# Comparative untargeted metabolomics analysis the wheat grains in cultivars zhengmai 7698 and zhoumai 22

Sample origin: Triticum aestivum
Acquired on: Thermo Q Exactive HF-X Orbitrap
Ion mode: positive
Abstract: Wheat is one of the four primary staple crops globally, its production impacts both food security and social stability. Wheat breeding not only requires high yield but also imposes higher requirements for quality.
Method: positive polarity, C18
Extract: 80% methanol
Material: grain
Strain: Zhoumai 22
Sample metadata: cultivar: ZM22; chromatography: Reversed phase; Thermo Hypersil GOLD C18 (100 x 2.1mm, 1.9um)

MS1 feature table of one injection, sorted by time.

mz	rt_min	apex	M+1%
498.260	5.38	2.9e7	30
605.185	5.38	2.3e7	32
251.126	5.38	1.3e7	12
325.162	5.38	1.1e7	-
153.055	5.38	9.7e6	-
413.179	5.38	9.0e6	-
450.161	5.38	8.9e6	21
437.236	5.38	7.6e6	-
389.244	5.38	7.0e6	-
154.063	5.38	6.0e6	-
427.194	5.38	6.0e6	-
520.242	5.38	5.7e6	-
438.239	5.38	5.4e6	-
313.162	5.38	5.3e6	-
479.119	5.38	5.3e6	-
629.169	5.38	5.1e6	35
397.113	5.38	4.9e6	-
366.116	5.38	4.8e6	-
509.175	5.38	4.7e6	-
371.233	5.38	4.3e6	-
195.088	5.39	2.1e7	-
447.246	5.39	1.6e7	24
741.202	5.39	1.4e7	42
295.129	5.39	9.8e6	-
251.092	5.39	9.3e6	-
763.184	5.39	6.6e6	48
563.174	5.39	5.2e6	-
233.081	5.40	2.4e7	13
334.140	5.40	2.0e7	16
575.174	5.40	4.4e6	-
355.238	5.40	4.3e6	-
601.175	5.40	4.3e6	-
449.163	5.41	9.1e6	-
508.179	5.41	6.9e6	-
497.164	5.41	6.5e6	-
571.237	5.41	5.1e6	-
217.097	5.41	4.5e6	-
202.087	5.41	4.1e6	-
263.092	5.42	2.9e7	16
373.111	5.42	2.3e7	17
189.128	5.42	1.9e7	16
281.102	5.42	1.5e7	15
189.091	5.42	8.0e6	-
149.023	5.42	7.2e6	-
389.121	5.42	6.6e6	-
163.039	5.42	6.1e6	-
245.186	5.42	5.1e6	-
301.127	5.42	5.1e6	-
342.176	5.42	4.3e6	-
371.112	5.42	4.1e6	-
189.016	5.42	4.0e6	-
127.076	5.42	3.8e6	-
359.170	5.43	1.6e7	20
193.086	5.43	1.3e7	-
181.050	5.43	1.3e7	-
535.145	5.43	1.1e7	27
413.121	5.43	9.2e6	-
481.263	5.43	5.4e6	-
407.168	5.43	3.8e6	-
557.127	5.43	3.8e6	-
219.102	5.44	1.8e7	14
575.210	5.44	1.0e7	35
399.142	5.44	7.5e6	-
609.181	5.44	7.3e6	-
633.179	5.44	4.3e6	-
639.205	5.44	4.3e6	-
631.164	5.44	4.3e6	-
207.138	5.45	2.3e7	13
715.185	5.45	9.4e6	35
513.139	5.45	8.4e6	-
284.147	5.45	7.5e6	-
435.184	5.45	6.6e6	-
573.195	5.45	5.7e6	-
379.091	5.45	5.3e6	-
831.306	5.45	5.1e6	43
525.159	5.45	4.6e6	-
405.239	5.45	4.1e6	-
325.140	5.46	1.3e7	-
263.139	5.46	8.9e6	-
469.169	5.46	7.1e6	-
223.142	5.46	6.6e6	-
421.147	5.46	4.1e6	-
211.095	5.46	4.0e6	-
493.170	5.46	3.9e6	-
387.163	5.46	3.9e6	-
247.094	5.46	3.8e6	-
603.205	5.47	2.0e7	30
206.082	5.47	1.7e7	-
347.121	5.47	1.3e7	18
199.058	5.47	1.1e7	-
619.200	5.47	1.0e7	32
592.225	5.47	6.5e6	38
419.171	5.47	6.1e6	-
354.145	5.47	5.6e6	-
227.187	5.47	5.5e6	-
341.139	5.47	5.5e6	-
312.165	5.47	4.7e6	-
385.161	5.47	4.1e6	-
343.081	5.47	3.9e6	-
485.106	5.48	1.1e7	24
351.106	5.48	1.1e7	-
265.141	5.48	1.0e7	-
183.099	5.48	9.7e6	-
433.113	5.48	8.8e6	-
569.320	5.48	7.3e6	53
297.168	5.48	7.3e6	-
149.096	5.48	5.1e6	-
371.149	5.48	4.5e6	-
281.136	5.48	4.4e6	-
529.169	5.48	4.1e6	-
271.115	5.48	3.9e6	-
330.110	5.49	8.9e6	-
571.323	5.49	7.7e6	-
515.190	5.49	6.3e6	-
561.158	5.49	6.0e6	-
579.386	5.49	4.3e6	-
369.133	5.49	4.2e6	-
288.085	5.49	3.8e6	-
179.071	5.50	1.3e7	-
361.147	5.50	1.2e7	-
521.221	5.50	8.3e6	21
335.134	5.50	6.3e6	-
305.136	5.50	6.2e6	-
412.203	5.50	5.9e6	-
239.126	5.50	5.6e6	-
175.148	5.50	4.8e6	-
381.189	5.50	4.6e6	-
383.149	5.50	4.2e6	-
683.232	5.50	3.8e6	-
445.171	5.51	2.2e7	20
159.102	5.51	1.5e7	-
545.200	5.51	1.1e7	29
421.184	5.51	9.4e6	26
179.107	5.51	9.4e6	-
527.153	5.51	8.7e6	28
377.280	5.51	8.0e6	-
555.328	5.51	7.8e6	33
799.279	5.51	5.5e6	-
437.096	5.51	4.6e6	-
665.386	5.51	4.0e6	-
193.086	5.52	1.6e7	-
639.192	5.52	8.3e6	29
235.094	5.52	6.6e6	-
295.152	5.52	6.3e6	-
404.155	5.52	5.4e6	-
767.253	5.52	4.5e6	-
183.066	5.53	1.8e7	-
453.246	5.53	8.0e6	-
401.122	5.53	6.8e6	-
497.142	5.53	6.8e6	-
657.323	5.53	5.7e6	-
748.264	5.53	5.0e6	42
155.070	5.53	4.6e6	-
429.153	5.53	3.9e6	-
915.290	5.53	3.8e6	44
240.085	5.54	2.0e7	-
829.290	5.54	1.6e7	41
172.097	5.54	8.3e6	-
218.103	5.54	6.8e6	-
641.329	5.54	5.4e6	-
575.354	5.54	4.2e6	-
885.279	5.54	3.8e6	-
125.060	5.55	9.0e6	-
254.137	5.55	6.0e6	-
165.089	5.55	5.0e6	-
210.110	5.56	2.5e7	9
425.179	5.56	2.2e7	22
587.174	5.56	2.0e7	31
185.081	5.56	2.0e7	-
493.189	5.56	1.9e7	22
241.144	5.56	1.8e7	16
431.312	5.56	1.1e7	29
443.168	5.56	8.5e6	-
429.248	5.56	7.5e6	-
171.099	5.56	7.5e6	-
457.148	5.56	6.7e6	-
357.116	5.56	6.4e6	-
433.280	5.56	6.2e6	-
215.126	5.56	5.1e6	-
379.101	5.56	4.9e6	-
579.170	5.56	4.7e6	-
226.142	5.57	2.4e7	11
453.294	5.57	1.7e7	26
415.317	5.57	1.6e7	26
485.159	5.57	1.1e7	25
411.090	5.57	8.3e6	-
411.105	5.57	5.9e6	-
389.179	5.57	5.7e6	-
479.193	5.57	5.2e6	-
429.296	5.58	1.8e7	-
195.066	5.58	1.6e7	-
194.115	5.58	1.5e7	-
270.095	5.58	1.3e7	-
445.291	5.58	8.3e6	26
135.044	5.58	7.0e6	-
248.113	5.58	6.6e6	-
430.171	5.58	5.4e6	-
427.158	5.58	5.1e6	-
739.221	5.58	4.7e6	-
121.029	5.58	4.4e6	-
191.071	5.58	4.2e6	-
343.103	5.58	3.8e6	-
417.333	5.59	1.6e7	25
237.110	5.59	1.5e7	-
356.116	5.59	1.2e7	-
467.273	5.59	8.7e6	24
256.079	5.59	5.6e6	-
795.247	5.59	4.9e6	49
304.079	5.59	4.3e6	-
279.121	5.59	3.9e6	-
431.264	5.59	3.8e6	-
473.200	5.60	2.9e7	23
277.105	5.60	2.8e7	14
573.339	5.60	7.6e6	32
595.321	5.60	5.5e6	-
259.094	5.60	4.9e6	-
557.344	5.61	1.7e7	32
195.102	5.61	9.7e6	-
737.229	5.61	7.1e6	36
441.116	5.61	5.1e6	-
217.084	5.61	4.7e6	-
643.344	5.62	2.5e7	35
811.279	5.62	1.9e7	48
209.081	5.62	1.8e7	-
983.280	5.62	1.6e7	53
175.039	5.62	1.4e7	-
659.339	5.62	1.3e7	33
615.169	5.62	1.3e7	30
189.128	5.62	1.2e7	-
579.325	5.62	1.0e7	28
427.137	5.62	9.3e6	20
239.089	5.62	8.9e6	-
225.149	5.62	8.6e6	-
577.320	5.62	8.6e6	29
119.049	5.62	6.5e6	-
765.237	5.62	6.0e6	43
601.190	5.62	5.3e6	-
430.300	5.62	4.9e6	-
681.216	5.62	4.8e6	-
455.170	5.62	4.8e6	-
573.288	5.62	4.4e6	-
583.165	5.62	4.3e6	-
135.080	5.62	4.3e6	-
167.071	5.63	1.1e7	-
621.194	5.63	8.5e6	34
167.104	5.63	6.5e6	-
651.205	5.63	4.3e6	-
455.132	5.63	3.9e6	-
663.370	5.63	3.8e6	-
241.068	5.64	1.5e7	-
361.147	5.64	1.2e7	-
301.107	5.64	9.8e6	-
204.063	5.64	7.2e6	-
223.094	5.64	5.3e6	-
665.207	5.64	4.7e6	-
136.076	5.64	4.0e6	-
719.217	5.64	4.0e6	-
687.190	5.64	4.0e6	-
403.139	5.64	3.9e6	-
425.121	5.65	1.4e7	23
245.115	5.65	7.5e6	-
273.131	5.65	6.1e6	-
251.092	5.65	6.0e6	-
385.128	5.65	5.3e6	-
261.037	5.65	4.0e6	-
440.318	5.65	4.0e6	-
633.216	5.65	3.8e6	-
291.243	5.65	3.8e6	-
233.081	5.66	1.8e7	13
397.126	5.66	6.5e6	-
353.136	5.66	5.9e6	-
325.107	5.66	5.1e6	-
175.076	5.66	4.6e6	-
649.189	5.66	4.0e6	-
457.241	5.66	3.9e6	-
355.118	5.67	8.2e6	-
197.078	5.67	8.0e6	-
309.167	5.67	6.2e6	-
137.060	5.67	5.8e6	-
605.200	5.67	4.4e6	43
395.132	5.67	3.7e6	-
417.155	5.67	2.8e7	25
391.259	5.67	2.1e7	24
395.110	5.67	2.0e7	22
439.315	5.67	1.7e7	-
559.359	5.67	1.4e7	33
373.248	5.67	1.3e7	22
647.325	5.67	1.2e7	33
581.341	5.67	9.7e6	32
343.136	5.67	9.6e6	-
417.284	5.67	7.7e6	27
667.236	5.67	7.2e6	43
509.163	5.67	5.8e6	-
219.066	5.67	5.2e6	-
619.178	5.67	5.1e6	36
123.081	5.67	4.8e6	-
661.354	5.67	4.6e6	40
1005.337	5.67	4.5e6	55
341.157	5.67	4.4e6	-
607.216	5.67	4.0e6	-
411.200	5.68	2.6e7	-
451.278	5.68	2.5e7	-
645.359	5.68	2.3e7	36
375.264	5.68	2.0e7	24
441.152	5.68	1.7e7	27
455.310	5.68	1.5e7	24
429.173	5.68	1.4e7	-
357.254	5.68	1.3e7	23
393.117	5.68	1.1e7	-
637.226	5.68	9.0e6	30
1244.814	5.68	7.7e6	107
833.299	5.68	7.3e6	49
387.144	5.68	7.1e6	-
1244.564	5.68	4.8e6	180
561.325	5.69	2.1e7	27
515.155	5.69	5.6e6	-
501.306	5.69	4.6e6	-
285.131	5.70	2.6e7	12
665.221	5.70	1.0e7	41
289.068	5.70	9.8e6	-
179.107	5.70	7.7e6	-
129.055	5.70	7.6e6	-
643.239	5.70	5.9e6	-
241.105	5.70	5.7e6	-
245.139	5.70	5.5e6	-
843.232	5.70	5.4e6	43
615.242	5.70	4.7e6	-
359.131	5.71	1.4e7	16
389.142	5.71	1.2e7	-
453.173	5.71	8.9e6	21
161.081	5.71	7.5e6	-
209.154	5.71	7.1e6	-
227.164	5.71	6.8e6	-
523.179	5.71	4.3e6	-
831.283	5.71	3.9e6	50
497.199	5.72	2.8e7	24
301.162	5.72	1.8e7	14
269.136	5.72	1.1e7	-
133.101	5.72	8.1e6	-
452.281	5.72	5.8e6	-
146.060	5.72	5.7e6	-
457.206	5.72	4.5e6	-
481.206	5.72	4.4e6	-
341.269	5.72	3.8e6	-
263.126	5.73	2.3e7	15
241.144	5.73	1.6e7	14
275.091	5.73	8.8e6	-
323.147	5.73	8.5e6	-
191.143	5.73	8.1e6	-
635.210	5.73	6.5e6	35
443.226	5.73	6.0e6	-
305.100	5.73	4.2e6	-
391.317	5.73	3.8e6	-
435.283	5.74	2.2e7	25
479.189	5.74	1.7e7	25
116.107	5.74	4.3e6	-
558.297	5.74	4.3e6	-
427.194	5.74	3.9e6	-
393.188	5.75	2.4e7	22
311.147	5.75	1.6e7	13
441.246	5.75	1.1e7	25
240.157	5.75	7.2e6	-
221.115	5.75	6.0e6	-
137.096	5.75	4.8e6	-
163.075	5.76	2.1e7	10
383.204	5.76	6.4e6	-
307.152	5.77	4.4e6	-
1261.883	5.77	4.4e6	185
185.057	5.77	4.2e6	-
383.111	5.77	4.1e6	-
619.320	5.77	4.0e6	-
961.420	5.78	2.6e7	59
961.170	5.78	2.2e7	93
955.925	5.78	2.2e7	66
955.675	5.78	1.8e7	109
941.670	5.78	1.5e7	68
947.165	5.78	1.4e7	64
946.915	5.78	1.3e7	114
941.419	5.78	1.1e7	136
960.919	5.78	1.0e7	-
1273.564	5.78	1.0e7	217
955.424	5.78	8.1e6	-
791.368	5.78	8.0e6	43
1254.557	5.78	7.9e6	171
941.169	5.78	7.4e6	-
966.916	5.78	7.3e6	-
1280.891	5.78	7.1e6	154
946.664	5.78	7.1e6	-
307.188	5.78	7.0e6	-
439.230	5.78	7.0e6	-
241.068	5.78	6.1e6	-
966.665	5.78	5.3e6	99
575.304	5.78	5.2e6	-
218.212	5.78	5.1e6	-
195.063	5.78	4.5e6	-
475.279	5.78	4.4e6	-
645.216	5.78	4.1e6	-
427.232	5.78	3.7e6	-
273.167	5.79	9.6e6	-
233.115	5.79	9.6e6	-
